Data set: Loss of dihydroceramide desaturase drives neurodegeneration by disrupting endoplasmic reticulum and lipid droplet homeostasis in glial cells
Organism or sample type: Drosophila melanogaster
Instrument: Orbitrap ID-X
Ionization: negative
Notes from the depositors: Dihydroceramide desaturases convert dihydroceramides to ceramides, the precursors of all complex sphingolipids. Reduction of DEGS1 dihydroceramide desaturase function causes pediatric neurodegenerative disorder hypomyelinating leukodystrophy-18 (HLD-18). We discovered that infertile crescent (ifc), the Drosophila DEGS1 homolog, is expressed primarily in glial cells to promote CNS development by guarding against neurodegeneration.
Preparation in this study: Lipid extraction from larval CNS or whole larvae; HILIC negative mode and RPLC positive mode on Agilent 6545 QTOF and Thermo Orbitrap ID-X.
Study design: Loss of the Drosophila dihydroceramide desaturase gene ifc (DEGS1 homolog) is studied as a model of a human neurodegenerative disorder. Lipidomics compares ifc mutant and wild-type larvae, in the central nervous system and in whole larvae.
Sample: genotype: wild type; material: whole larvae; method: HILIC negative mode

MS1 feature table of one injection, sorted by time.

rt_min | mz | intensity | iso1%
1.03 | 95.980 | 5.0e4 | -
1.03 | 138.031 | 3.0e4 | -
1.03 | 82.030 | 2.6e4 | -
1.03 | 189.090 | 2.5e4 | -
1.03 | 218.986 | 2.5e4 | -
1.03 | 159.066 | 2.2e4 | -
1.03 | 158.036 | 1.4e4 | -
1.03 | 313.078 | 1.9e5 | -
1.03 | 688.494 | 1.6e5 | -
1.03 | 660.463 | 9.9e4 | -
1.03 | 740.526 | 5.8e4 | -
1.03 | 185.082 | 5.1e4 | -
1.03 | 220.065 | 4.0e4 | -
1.03 | 241.120 | 3.7e4 | -
1.03 | 201.071 | 3.6e4 | -
1.03 | 229.208 | 3.4e4 | -
1.03 | 196.985 | 3.3e4 | -
1.03 | 96.977 | 3.1e4 | -
1.03 | 315.075 | 2.8e4 | -
1.03 | 443.247 | 2.7e4 | -
1.03 | 237.125 | 2.5e4 | -
1.03 | 658.446 | 2.5e4 | -
1.03 | 371.280 | 1.6e4 | -
1.03 | 125.097 | 1.5e4 | -
1.04 | 240.059 | 1.1e5 | -
1.04 | 224.028 | 9.9e4 | -
1.04 | 384.311 | 8.0e4 | 20
1.04 | 295.122 | 5.7e4 | -
1.04 | 403.306 | 5.2e4 | -
1.04 | 372.275 | 4.1e4 | -
1.04 | 275.104 | 4.1e4 | -
1.04 | 93.001 | 3.8e4 | -
1.04 | 314.078 | 2.9e4 | -
1.04 | 311.295 | 2.9e4 | -
1.04 | 219.176 | 2.8e4 | -
1.04 | 373.045 | 2.8e4 | -
1.04 | 70.816 | 2.8e4 | -
1.04 | 299.026 | 2.5e4 | -
1.04 | 225.194 | 2.1e4 | -
1.04 | 356.280 | 2.1e4 | -
1.04 | 336.327 | 2.1e4 | -
1.04 | 499.402 | 2.0e4 | -
1.04 | 537.509 | 2.0e4 | -
1.04 | 583.495 | 1.9e4 | -
1.04 | 395.244 | 1.6e4 | -
1.04 | 270.252 | 1.6e4 | -
1.04 | 261.135 | 1.3e4 | -
1.05 | 297.243 | 6.7e4 | -
1.05 | 293.151 | 5.3e4 | -
1.05 | 233.155 | 3.2e4 | -
1.05 | 299.259 | 3.0e4 | -
1.05 | 585.510 | 2.7e4 | -
1.05 | 243.160 | 2.5e4 | -
1.05 | 508.474 | 2.5e4 | -
1.05 | 70.817 | 2.5e4 | -
1.05 | 715.611 | 2.3e4 | -
1.05 | 121.076 | 1.9e4 | -
1.05 | 165.067 | 1.4e4 | -
1.05 | 534.490 | 1.4e4 | -
1.05 | 245.093 | 1.3e4 | -
1.05 | 101.061 | 1.9e5 | -
1.05 | 91.022 | 1.9e5 | -
1.05 | 122.033 | 1.6e5 | -
1.05 | 221.104 | 6.6e4 | -
1.05 | 143.071 | 5.8e4 | -
1.05 | 158.082 | 3.3e4 | -
1.05 | 265.108 | 2.6e4 | -
1.05 | 175.098 | 1.5e4 | -
1.06 | 202.071 | 1.6e5 | -
1.06 | 225.025 | 6.7e4 | -
1.06 | 188.093 | 5.6e4 | -
1.06 | 113.036 | 3.8e4 | -
1.06 | 101.024 | 3.0e4 | -
1.06 | 371.030 | 2.7e4 | -
1.06 | 153.067 | 2.4e4 | -
1.06 | 148.044 | 1.5e4 | -
1.07 | 283.257 | 7.4e4 | -
1.07 | 712.494 | 7.0e4 | -
1.07 | 367.189 | 3.9e4 | -
1.07 | 156.067 | 1.3e4 | -
1.07 | 193.087 | 1.3e4 | -
1.08 | 844.572 | 9.0e4 | 65
1.08 | 479.338 | 5.3e4 | 37
1.08 | 183.091 | 5.0e4 | 20
1.08 | 567.428 | 4.1e4 | -
1.08 | 259.130 | 2.2e4 | -
1.08 | 487.321 | 2.2e4 | -
1.08 | 385.178 | 1.9e4 | -
1.08 | 814.563 | 1.7e4 | -
1.08 | 765.512 | 9.1e4 | -
1.08 | 842.556 | 6.2e4 | 38
1.08 | 762.494 | 4.5e4 | -
1.08 | 393.277 | 4.1e4 | -
1.08 | 799.563 | 3.2e4 | -
1.08 | 788.547 | 3.2e4 | -
1.08 | 771.530 | 2.7e4 | -
1.08 | 631.483 | 2.6e4 | 44
1.08 | 687.546 | 2.4e4 | -
1.08 | 657.499 | 2.3e4 | -
1.08 | 778.523 | 2.0e4 | -
1.08 | 814.526 | 1.7e4 | -
1.09 | 659.514 | 4.3e4 | 55
1.09 | 163.113 | 2.5e4 | -
1.09 | 151.006 | 1.7e4 | -
1.09 | 797.547 | 1.3e4 | -
1.10 | 159.103 | 7.5e4 | -
1.10 | 117.056 | 6.6e4 | -
1.10 | 788.510 | 2.2e4 | -
1.10 | 87.837 | 1.3e4 | -
1.11 | 166.040 | 9.4e4 | -
1.11 | 736.477 | 4.8e4 | -
1.11 | 766.515 | 3.1e4 | -
1.11 | 763.497 | 2.9e4 | -
1.11 | 225.062 | 2.7e4 | -
1.11 | 150.009 | 2.4e4 | -
1.11 | 771.533 | 2.2e4 | -
1.11 | 198.060 | 1.4e4 | -
1.11 | 100.012 | 1.4e4 | -
1.12 | 96.977 | 2.8e4 | -
1.12 | 688.495 | 2.4e4 | -
1.12 | 332.125 | 2.4e4 | -
1.12 | 120.013 | 1.9e4 | -
1.12 | 420.170 | 1.4e4 | -
1.13 | 131.035 | 1.9e5 | 5
1.13 | 129.056 | 1.4e5 | -
1.13 | 112.052 | 7.6e4 | -
1.13 | 261.125 | 5.2e4 | -
1.13 | 843.560 | 2.0e4 | -
1.13 | 716.525 | 1.9e4 | -
1.13 | 745.513 | 1.3e4 | -
1.13 | 736.479 | 3.4e4 | 47
1.14 | 143.108 | 1.5e5 | -
1.14 | 88.040 | 1.1e5 | -
1.14 | 146.028 | 1.1e5 | 9
1.14 | 190.054 | 3.8e4 | -
1.14 | 88.004 | 2.9e4 | -
1.14 | 142.051 | 2.8e4 | -
1.14 | 111.020 | 2.7e4 | -
1.14 | 157.052 | 2.1e4 | -
1.15 | 87.045 | 1.3e5 | 5
1.15 | 793.545 | 6.1e4 | -
1.15 | 231.135 | 5.2e4 | 16
1.15 | 147.066 | 4.1e4 | -
1.15 | 174.023 | 3.7e4 | -
1.15 | 235.109 | 2.7e4 | -
1.15 | 114.069 | 1.7e4 | -
1.15 | 165.056 | 1.5e4 | -
1.16 | 818.558 | 1.3e5 | -
1.16 | 93.035 | 9.1e4 | -
1.16 | 147.085 | 4.6e4 | -
1.16 | 480.310 | 2.3e4 | -
1.16 | 845.577 | 1.7e4 | -
1.16 | 125.024 | 1.6e4 | -
1.16 | 87.045 | 1.5e5 | 5
1.16 | 117.056 | 6.6e4 | -
1.16 | 74.025 | 4.2e4 | -
1.17 | 114.056 | 6.4e4 | -
1.17 | 92.027 | 5.9e4 | -
1.17 | 229.145 | 3.2e4 | -
1.17 | 130.041 | 2.3e4 | -
1.17 | 145.016 | 1.8e4 | -
1.17 | 159.031 | 1.6e4 | -
1.17 | 194.049 | 1.4e4 | -
1.17 | 130.931 | 1.3e4 | -
1.18 | 103.040 | 1.9e5 | -
1.18 | 135.945 | 1.4e5 | -
1.18 | 85.030 | 1.1e5 | -
1.18 | 201.125 | 9.1e4 | 13
1.18 | 136.017 | 5.3e4 | -
1.18 | 256.037 | 5.1e4 | 25
1.18 | 191.129 | 5.0e4 | -
1.18 | 96.977 | 3.9e4 | -
1.18 | 157.052 | 3.8e4 | -
1.18 | 793.546 | 3.1e4 | -
1.18 | 132.057 | 1.6e4 | -
1.19 | 76.970 | 1.1e5 | -
1.19 | 99.020 | 9.3e4 | -
1.19 | 186.114 | 6.5e4 | -
1.19 | 119.025 | 4.5e4 | -
1.19 | 107.025 | 3.7e4 | -
1.19 | 145.087 | 3.0e4 | -
1.19 | 311.295 | 2.3e4 | -
1.19 | 474.263 | 2.0e4 | -
1.19 | 108.020 | 2.0e4 | -
1.19 | 96.009 | 1.8e4 | -
1.19 | 88.040 | 1.1e5 | -
1.19 | 164.978 | 3.0e4 | -
1.19 | 113.024 | 1.4e4 | -
1.20 | 225.008 | 3.3e4 | -
1.20 | 109.041 | 2.0e4 | -
1.20 | 110.025 | 1.6e4 | -
1.20 | 132.020 | 1.6e4 | -
1.20 | 118.041 | 1.4e4 | -
1.21 | 191.083 | 1.8e5 | 10
1.21 | 98.025 | 8.7e4 | -
1.21 | 141.021 | 5.7e4 | -
1.21 | 137.036 | 5.0e4 | -
1.21 | 162.023 | 4.9e4 | -
1.21 | 121.041 | 3.8e4 | -
1.21 | 90.010 | 3.5e4 | -
